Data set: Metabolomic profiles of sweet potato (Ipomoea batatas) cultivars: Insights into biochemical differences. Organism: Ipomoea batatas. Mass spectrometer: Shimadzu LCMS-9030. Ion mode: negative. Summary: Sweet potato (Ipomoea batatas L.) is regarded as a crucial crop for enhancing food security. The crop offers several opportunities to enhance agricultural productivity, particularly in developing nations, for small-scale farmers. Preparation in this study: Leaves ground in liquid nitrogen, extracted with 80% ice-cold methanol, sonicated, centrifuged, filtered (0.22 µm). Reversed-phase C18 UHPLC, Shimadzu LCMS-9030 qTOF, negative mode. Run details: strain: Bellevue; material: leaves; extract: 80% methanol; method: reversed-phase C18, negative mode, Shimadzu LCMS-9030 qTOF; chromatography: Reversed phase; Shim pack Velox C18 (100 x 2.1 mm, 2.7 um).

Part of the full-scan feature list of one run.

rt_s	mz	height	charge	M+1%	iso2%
495	447.4690	2.2e3	-	-	-
495	448.3465	1.3e3	-	-	-
495	447.7462	1.1e3	-	-	-
495	448.0057	1.1e3	-	-	-
495	447.6231	1.9e3	3	48	-
495	421.9408	1.1e3	-	-	-
496	421.4725	1.5e3	3	75	-
496	447.9085	1.5e3	-	-	-
496	507.2103	8.1e2	-	-	-
496	541.1949	1.2e3	-	-	-
497	421.5803	1.2e3	-	-	-
497	421.6216	1.0e3	-	-	-
497	421.5025	9.7e2	-	-	-
497	422.3541	2.7e3	-	-	-
497	421.8485	1.9e3	-	-	-
497	448.4416	1.0e3	-	-	-
497	422.0605	1.4e3	-	-	-
497	491.2313	9.4e2	-	-	-
497	447.4854	2.4e3	-	-	-
497	421.8826	1.9e3	-	-	-
498	705.4518	1.9e3	-	-	-
498	421.7844	1.8e3	-	-	-
498	421.5596	8.9e2	-	-	-
498	422.1769	8.3e2	-	-	-
498	448.3791	2.7e3	-	-	-
498	839.4896	1.3e3	-	-	-
498	421.5196	1.2e3	2	55	-
498	421.4575	9.6e2	-	-	-
498	557.2125	2.1e3	-	-	-
498	637.2681	1.3e3	-	-	-
498	422.7312	1.1e3	-	-	-
498	481.1935	8.4e2	-	-	-
498	447.8243	1.1e3	-	-	-
498	447.5575	8.2e2	-	-	-
499	447.4997	1.5e3	-	-	-
499	421.4663	2.3e3	-	-	-
499	421.6616	1.4e3	-	-	-
499	448.3661	1.3e3	-	-	-
499	706.4553	9.5e2	-	-	-
499	447.4820	1.4e3	-	-	-
499	423.3481	1.2e3	-	-	-
499	447.8468	9.5e2	-	-	-
500	423.3769	2.6e3	-	-	-
500	279.1690	1.9e3	-	-	-
500	447.7817	1.3e3	-	-	-
500	423.5192	1.1e3	-	-	-
500	421.8288	1.2e3	-	-	-
500	424.0540	1.1e3	-	-	-
500	423.8608	9.9e2	3	63	-
501	710.4865	2.5e3	-	-	-
501	423.4712	1.9e3	-	-	-
501	423.9146	1.4e3	-	-	-
501	421.3342	1.2e3	-	-	-
501	423.7429	1.0e3	-	-	-
501	423.1793	9.3e2	-	-	-
501	421.6180	8.8e2	-	-	-
501	893.4943	1.9e3	1	53	-
501	693.4520	1.6e3	-	-	-
501	423.8929	1.1e3	-	-	-
501	846.5009	1.0e3	-	-	-
501	504.3107	1.0e3	-	-	-
501	421.6903	8.3e2	-	-	-
501	423.4943	2.0e3	-	-	-
501	429.3014	1.4e3	-	-	-
501	447.3604	1.1e3	-	-	-
501	423.7152	2.2e3	-	-	-
501	871.5100	2.2e3	-	-	-
501	424.1622	9.4e2	-	-	-
502	867.4791	2.4e3	1	55	-
502	424.6277	1.5e3	-	-	-
502	424.5299	1.2e3	-	-	-
502	423.8220	1.2e3	-	-	-
502	421.8758	1.0e3	-	-	-
502	423.6338	1.0e3	-	-	-
502	421.6705	1.0e3	-	-	-
502	447.3900	2.7e3	-	-	-
502	421.4463	1.4e3	-	-	-
502	549.1898	1.0e3	-	-	-
502	423.2044	8.5e2	-	-	-
502	424.6992	1.7e3	-	-	-
502	525.1792	1.5e3	-	-	-
502	423.8686	1.5e3	-	-	-
502	424.8127	1.2e3	-	-	-
502	421.3559	2.6e3	-	-	-
503	426.2610	2.3e3	-	-	-
503	845.4971	2.2e3	-	-	-
503	739.5142	1.5e3	-	-	-
503	421.8503	9.2e2	-	-	-
503	421.4214	9.2e2	-	-	-
503	423.4823	1.9e3	-	-	-
503	423.8444	1.4e3	-	-	-
503	424.7523	1.2e3	-	-	-
503	424.5048	1.2e3	-	-	-
503	424.0317	1.0e3	-	-	-
503	424.8944	8.4e2	-	-	-
503	425.1151	8.2e2	-	-	-
503	423.5786	1.4e3	-	-	-
503	425.5179	8.5e2	-	-	-
503	686.4853	8.3e2	-	-	-
503	424.7253	1.3e3	-	-	-
503	256.1846	9.9e2	-	-	-
503	256.2372	9.2e2	-	-	-
503	423.6864	2.2e3	-	-	-
503	543.2114	1.6e3	-	-	-
503	421.7419	9.0e2	-	-	-
504	424.1964	1.6e3	1	42	-
504	424.1290	1.4e3	-	-	-
504	424.6779	1.3e3	-	-	-
504	424.5814	1.3e3	-	-	-
504	564.1775	1.0e3	-	-	-
504	870.4995	2.7e3	-	-	-
504	423.8090	1.6e3	-	-	-
504	424.5544	1.5e3	-	-	-
504	424.4788	1.4e3	1	44	-
504	424.6519	1.4e3	-	-	-
504	424.7808	1.1e3	-	-	-
504	694.4555	8.7e2	-	-	-
504	423.6063	1.7e3	-	-	-
504	577.1858	1.5e3	-	-	-
504	738.5101	2.4e3	-	-	-
504	424.4074	1.6e3	-	-	-
504	424.6071	1.2e3	3	56	-
505	423.5574	1.6e3	-	-	-
505	423.8980	1.1e3	-	-	-
505	423.9174	1.1e3	-	-	-
505	423.4605	9.8e2	-	-	-
505	483.2092	8.7e2	-	-	-
505	425.5924	8.5e2	-	-	-
505	425.0066	8.1e2	-	-	-
505	481.2113	2.4e3	-	-	-
505	424.3986	1.7e3	-	-	-
505	423.7917	1.3e3	-	-	-
505	425.6212	1.4e3	-	-	-
505	563.1705	1.2e3	-	-	-
505	521.2299	2.4e3	1	29	-
505	425.0787	1.1e3	-	-	-
505	424.9734	8.8e2	-	-	-
505	425.1415	8.2e2	-	-	-
505	424.0957	1.2e3	3	53	-
506	423.8392	1.1e3	-	-	-
506	423.6938	2.0e3	-	-	-
506	423.5527	1.5e3	-	-	-
506	423.8528	1.2e3	-	-	-
506	424.1330	1.2e3	-	-	-
506	424.1569	1.0e3	-	-	-
506	508.2292	8.3e2	-	-	-
506	421.3619	3.0e3	-	-	-
506	425.0390	9.0e2	-	-	-
506	424.1701	8.8e2	-	-	-
507	424.3498	9.6e2	-	-	-
507	424.0311	8.8e2	-	-	-
507	788.5827	1.1e3	-	-	-
507	423.4734	2.0e3	-	-	-
507	423.8226	1.3e3	-	-	-
507	493.2459	1.0e3	-	-	-
507	779.5486	8.8e2	-	-	-
508	423.8686	1.2e3	-	-	-
508	421.3695	1.0e3	-	-	-
508	423.5058	2.1e3	-	-	-
508	474.2713	1.3e3	-	-	-
508	423.5789	1.4e3	2	55	-
508	423.8904	1.3e3	-	-	-
508	740.5707	2.7e3	-	-	-
508	777.5504	2.1e3	-	-	-
508	424.0590	1.2e3	-	-	-
508	458.3760	9.3e2	-	-	-
509	327.2908	1.4e3	-	-	-
509	447.3717	1.3e3	-	-	-
509	778.5464	2.2e3	-	-	-
509	423.6534	1.2e3	3	70	-
509	423.7447	1.4e3	-	-	-
509	424.3656	2.2e3	-	-	-
509	423.7930	1.4e3	3	97	-
509	423.9578	9.4e2	-	-	-
509	423.6339	8.4e2	-	-	-
510	409.3119	1.7e3	1	43	-
510	423.6832	1.6e3	-	-	-
510	741.5731	1.3e3	-	-	-
510	389.2707	8.3e2	-	-	-
510	423.5655	1.0e3	-	-	-
510	371.3169	8.1e2	-	-	-
510	423.9160	9.9e2	-	-	-
511	423.7080	1.1e3	-	-	-
511	461.2685	9.0e2	-	-	-
511	341.2705	1.4e3	-	-	-
511	424.4024	1.3e3	-	-	-
511	423.7717	1.2e3	-	-	-
511	985.6137	2.2e3	1	58	-
511	423.5188	9.5e2	-	-	-
511	424.1574	9.0e2	-	-	-
512	424.1299	8.9e2	-	-	-
512	424.1014	8.4e2	-	-	-
512	870.4944	1.0e3	-	-	-
512	583.3174	9.0e2	-	-	-
512	423.9070	1.1e3	2	74	-
512	423.6356	8.1e2	-	-	-
513	423.9567	1.1e3	-	-	-
513	517.2674	1.0e3	-	-	-
513	423.8415	9.1e2	-	-	-
513	423.6039	9.2e2	-	-	-
